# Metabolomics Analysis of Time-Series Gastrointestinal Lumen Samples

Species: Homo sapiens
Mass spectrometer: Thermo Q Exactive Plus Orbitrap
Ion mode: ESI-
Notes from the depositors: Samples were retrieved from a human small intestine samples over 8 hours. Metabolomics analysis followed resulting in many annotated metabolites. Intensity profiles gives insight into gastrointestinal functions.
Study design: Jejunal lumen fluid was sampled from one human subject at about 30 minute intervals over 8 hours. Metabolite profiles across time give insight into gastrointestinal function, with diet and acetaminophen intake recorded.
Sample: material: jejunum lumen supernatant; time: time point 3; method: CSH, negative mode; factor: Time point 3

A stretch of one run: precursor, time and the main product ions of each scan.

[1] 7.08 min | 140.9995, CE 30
104.246 ... 99
112.348 ... 100
123.438 ... 98

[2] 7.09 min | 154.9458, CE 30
72.992 ... 7
112.103 ... 1
114.024 ... 2
154.946 ... 100

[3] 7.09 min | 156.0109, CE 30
78.972 ... 3
79.980 ... 4
92.049 ... 43
156.011 ... 100

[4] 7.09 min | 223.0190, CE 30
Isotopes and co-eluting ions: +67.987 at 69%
79.981 ... 4
141.015 ... 100
178.916 ... 4
195.251 ... 4
215.204 ... 3

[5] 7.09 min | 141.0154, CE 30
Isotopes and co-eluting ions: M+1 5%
74.884 ... 93
103.506 ... 100
123.611 ... 76
127.577 ... 90

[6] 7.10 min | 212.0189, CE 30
92.049 ... 29
134.027 ... 6
136.042 ... 21
141.000 ... 29
146.096 ... 48
148.112 ... 100
156.011 ... 23

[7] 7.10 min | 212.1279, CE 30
92.049 ... 29
134.027 ... 5
136.042 ... 22
141.000 ... 32
146.096 ... 52
148.112 ... 100
156.011 ... 27

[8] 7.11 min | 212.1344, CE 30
92.049 ... 34
134.027 ... 5
136.042 ... 26
141.000 ... 34
146.096 ... 53
148.112 ... 100
156.011 ... 22
212.134 ... 7

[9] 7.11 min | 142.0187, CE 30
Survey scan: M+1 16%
79.897 ... 92
105.021 ... 100

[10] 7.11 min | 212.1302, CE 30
92.049 ... 30
134.027 ... 6
136.042 ... 26
141.000 ... 33
146.096 ... 49
148.112 ... 100
156.011 ... 20
196.963 ... 6

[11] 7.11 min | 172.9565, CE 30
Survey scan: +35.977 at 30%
154.946 ... 100
172.956 ... 22

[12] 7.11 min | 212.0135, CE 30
92.049 ... 29
134.027 ... 4
136.042 ... 22
141.000 ... 35
146.096 ... 51
148.112 ... 100
156.011 ... 18
212.012 ... 7

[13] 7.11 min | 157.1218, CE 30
75.007 ... 5
89.023 ... 5
93.052 ... 4
96.975 ... 2
98.938 ... 14
113.095 ... 4
113.925 ... 68
157.122 ... 100

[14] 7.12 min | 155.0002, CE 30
72.991 ... 100
90.534 ... 28

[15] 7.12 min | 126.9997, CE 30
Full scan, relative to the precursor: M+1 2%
97.680 ... 100
115.741 ... 86

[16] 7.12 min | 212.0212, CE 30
92.049 ... 31
134.026 ... 6
136.042 ... 20
141.000 ... 34
146.096 ... 45
148.112 ... 100
156.011 ... 20

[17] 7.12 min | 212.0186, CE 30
92.049 ... 28
134.027 ... 6
136.042 ... 21
141.000 ... 32
146.096 ... 49
148.112 ... 100
156.011 ... 21

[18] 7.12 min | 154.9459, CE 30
72.991 ... 6
73.028 ... 2
77.010 ... 2
154.946 ... 100

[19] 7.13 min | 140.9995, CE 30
106.246 ... 100

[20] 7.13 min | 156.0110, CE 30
78.972 ... 3
79.980 ... 4
92.049 ... 47
156.011 ... 100

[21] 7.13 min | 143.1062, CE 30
80.982 ... 28
112.901 ... 30
126.990 ... 30
137.110 ... 26
143.105 ... 100

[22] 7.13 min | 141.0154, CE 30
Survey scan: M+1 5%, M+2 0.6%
141.019 ... 100

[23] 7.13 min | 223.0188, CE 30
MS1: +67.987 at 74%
116.971 ... 6
127.867 ... 4
141.015 ... 100
203.196 ... 4

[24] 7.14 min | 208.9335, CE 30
127.000 ... 100
151.124 ... 10
166.982 ... 10
172.956 ... 11
185.912 ... 9

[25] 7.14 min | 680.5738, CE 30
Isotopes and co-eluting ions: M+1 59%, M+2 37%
84.428 ... 73
108.535 ... 88
201.674 ... 100
227.423 ... 86
286.127 ... 81
349.254 ... 99

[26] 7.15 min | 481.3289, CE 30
111.100 ... 100
142.067 ... 98
174.890 ... 90
287.355 ... 91

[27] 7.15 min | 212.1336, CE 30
92.049 ... 32
134.026 ... 6
136.042 ... 22
141.000 ... 34
146.096 ... 47
148.112 ... 100
156.011 ... 23

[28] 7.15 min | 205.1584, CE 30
71.524 ... 1
124.055 ... 1
147.799 ... 2
151.623 ... 2
185.382 ... 2
205.158 ... 100

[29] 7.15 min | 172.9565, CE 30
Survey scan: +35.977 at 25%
76.968 ... 2
154.946 ... 100
172.956 ... 22

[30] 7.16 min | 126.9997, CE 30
76.949 ... 84
84.068 ... 66
86.009 ... 84
102.011 ... 94
103.039 ... 89
107.046 ... 93
109.129 ... 100

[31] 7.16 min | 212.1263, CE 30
92.049 ... 30
134.026 ... 6
136.042 ... 22
141.000 ... 33
146.096 ... 53
148.112 ... 100
156.011 ... 20
212.123 ... 10

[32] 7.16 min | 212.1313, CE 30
92.049 ... 28
134.027 ... 6
136.042 ... 20
141.000 ... 32
146.096 ... 45
148.112 ... 100
156.011 ... 21

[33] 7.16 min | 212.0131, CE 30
92.049 ... 32
134.027 ... 6
136.042 ... 25
141.000 ... 33
146.096 ... 46
148.112 ... 100
156.011 ... 19

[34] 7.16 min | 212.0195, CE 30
92.049 ... 31
134.026 ... 5
136.042 ... 23
141.000 ... 32
146.096 ... 44
148.112 ... 100
156.011 ... 20

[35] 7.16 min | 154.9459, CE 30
72.991 ... 6
129.309 ... 1
154.946 ... 100

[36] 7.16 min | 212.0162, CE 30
92.049 ... 30
134.027 ... 5
136.042 ... 20
141.000 ... 35
146.096 ... 45
148.112 ... 100
156.011 ... 24

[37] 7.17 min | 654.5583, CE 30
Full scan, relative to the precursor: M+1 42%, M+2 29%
197.050 ... 86
544.767 ... 89
556.576 ... 83
568.377 ... 100
621.236 ... 88

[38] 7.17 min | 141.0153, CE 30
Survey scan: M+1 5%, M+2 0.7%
90.779 ... 100
105.375 ... 88
111.415 ... 96

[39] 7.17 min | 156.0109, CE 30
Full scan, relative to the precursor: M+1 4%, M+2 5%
78.972 ... 2
79.980 ... 3
92.049 ... 44
156.011 ... 100

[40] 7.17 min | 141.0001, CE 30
118.868 ... 100

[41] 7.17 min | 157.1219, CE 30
75.007 ... 9
89.023 ... 4
89.959 ... 2
92.049 ... 3
93.053 ... 8
98.938 ... 21
113.925 ... 87
142.156 ... 3
157.122 ... 100

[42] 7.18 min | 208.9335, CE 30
76.968 ... 11
127.000 ... 100
141.015 ... 24

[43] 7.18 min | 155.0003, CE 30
72.991 ... 100
146.929 ... 20

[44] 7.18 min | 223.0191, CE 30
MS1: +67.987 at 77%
92.904 ... 3
103.872 ... 4
116.971 ... 4
141.015 ... 100

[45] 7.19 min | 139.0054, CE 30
96.959 ... 100
129.882 ... 7
139.005 ... 31

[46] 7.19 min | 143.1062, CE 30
75.981 ... 23
143.107 ... 100

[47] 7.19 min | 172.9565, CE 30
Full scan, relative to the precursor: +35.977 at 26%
76.968 ... 2
154.946 ... 100
172.956 ... 20

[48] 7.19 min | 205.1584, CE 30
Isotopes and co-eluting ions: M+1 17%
108.127 ... 2
116.926 ... 2
205.159 ... 100

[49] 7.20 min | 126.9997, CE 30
76.827 ... 100
83.074 ... 97

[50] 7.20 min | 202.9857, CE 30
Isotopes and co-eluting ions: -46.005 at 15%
121.028 ... 6
132.980 ... 5
160.975 ... 40
174.991 ... 100
202.986 ... 25

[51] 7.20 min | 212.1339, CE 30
92.049 ... 33
134.027 ... 5
136.042 ... 23
141.000 ... 34
146.096 ... 52
148.112 ... 100
156.011 ... 24

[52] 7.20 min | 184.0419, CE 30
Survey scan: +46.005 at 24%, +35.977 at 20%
74.616 ... 2
76.969 ... 4
145.782 ... 2
162.773 ... 2
166.031 ... 10
184.042 ... 100

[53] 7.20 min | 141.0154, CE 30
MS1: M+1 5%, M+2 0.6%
76.067 ... 76
77.964 ... 75
79.000 ... 72
97.885 ... 88
106.996 ... 90
107.941 ... 86
109.074 ... 99
109.849 ... 79
109.988 ... 81
111.002 ... 93
113.105 ... 80
114.139 ... 91
117.897 ... 100
137.972 ... 89

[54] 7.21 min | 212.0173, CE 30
92.049 ... 32
134.027 ... 5
136.042 ... 25
141.000 ... 37
146.096 ... 51
148.112 ... 100
156.011 ... 24

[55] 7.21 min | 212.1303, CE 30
92.049 ... 31
134.027 ... 5
136.042 ... 23
141.000 ... 33
146.096 ... 51
148.112 ... 100
156.011 ... 21

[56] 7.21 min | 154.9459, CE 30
72.992 ... 2
103.117 ... 2
120.081 ... 1
154.946 ... 100

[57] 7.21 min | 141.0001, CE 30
133.239 ... 100

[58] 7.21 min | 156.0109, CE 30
78.972 ... 2
79.979 ... 4
92.049 ... 46
156.011 ... 100

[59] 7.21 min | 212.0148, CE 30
92.049 ... 29
134.027 ... 5
136.042 ... 23
141.000 ... 33
146.096 ... 50
148.112 ... 100
156.011 ... 20
212.011 ... 7

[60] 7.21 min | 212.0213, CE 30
92.049 ... 30
134.027 ... 6
136.042 ... 25
141.000 ... 35
146.096 ... 48
148.112 ... 100
156.011 ... 21
212.025 ... 6
